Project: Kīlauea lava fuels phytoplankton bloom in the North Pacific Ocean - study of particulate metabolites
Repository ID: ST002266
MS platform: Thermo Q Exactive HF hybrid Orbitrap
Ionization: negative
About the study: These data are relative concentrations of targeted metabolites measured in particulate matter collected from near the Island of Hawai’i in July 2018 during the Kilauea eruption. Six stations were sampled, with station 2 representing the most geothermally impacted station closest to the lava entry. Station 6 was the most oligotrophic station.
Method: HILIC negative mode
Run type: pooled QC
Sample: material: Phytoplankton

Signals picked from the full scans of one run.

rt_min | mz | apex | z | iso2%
19.71 | 98.9547 | 5.1e4 | - | -
19.73 | 61.0087 | 9.4e4 | - | -
19.73 | 87.0076 | 8.7e4 | - | -
19.73 | 206.1628 | 6.5e4 | - | -
19.74 | 171.1384 | 9.3e4 | - | -
19.74 | 165.0186 | 8.2e4 | - | -
19.79 | 91.0290 | 3.2e5 | - | -
19.79 | 95.0240 | 1.4e5 | - | -
19.79 | 61.9980 | 1.3e5 | - | -
19.79 | 121.0509 | 1.2e5 | - | -
19.79 | 264.9433 | 1.1e5 | - | -
19.79 | 216.8298 | 7.0e4 | - | -
19.81 | 107.9331 | 9.5e4 | - | -
19.82 | 208.9496 | 1.3e5 | - | -
19.84 | 61.0269 | 2.1e5 | - | -
19.84 | 227.6920 | 1.3e5 | - | -
19.84 | 136.9785 | 6.2e4 | - | -
19.88 | 98.0236 | 9.3e4 | - | -
19.90 | 131.0354 | 1.2e5 | - | -
19.90 | 120.0557 | 1.2e5 | - | -
19.90 | 148.0508 | 8.8e4 | - | -
19.90 | 190.9183 | 7.3e4 | - | -
19.91 | 61.0168 | 1.7e5 | - | -
19.91 | 328.9058 | 8.2e4 | - | -
19.91 | 136.0507 | 7.0e4 | - | -
19.91 | 132.8669 | 6.9e4 | - | -
19.93 | 138.0189 | 8.7e4 | - | -
19.95 | 165.0188 | 5.9e4 | - | -
19.96 | 164.9387 | 9.4e4 | - | -
19.96 | 195.9472 | 8.1e4 | - | -
19.99 | 129.0548 | 4.8e4 | - | -
20.01 | 237.1246 | 6.5e4 | - | -
20.02 | 184.9374 | 9.7e4 | - | -
20.02 | 117.0185 | 7.3e4 | - | -
20.04 | 61.0170 | 1.2e5 | - | -
20.04 | 99.9247 | 9.7e4 | - | -
20.05 | 61.0272 | 2.2e5 | - | -
20.08 | 68.0129 | 2.6e5 | - | -
20.08 | 60.9782 | 9.1e4 | - | -
20.10 | 256.2366 | 6.4e4 | - | -
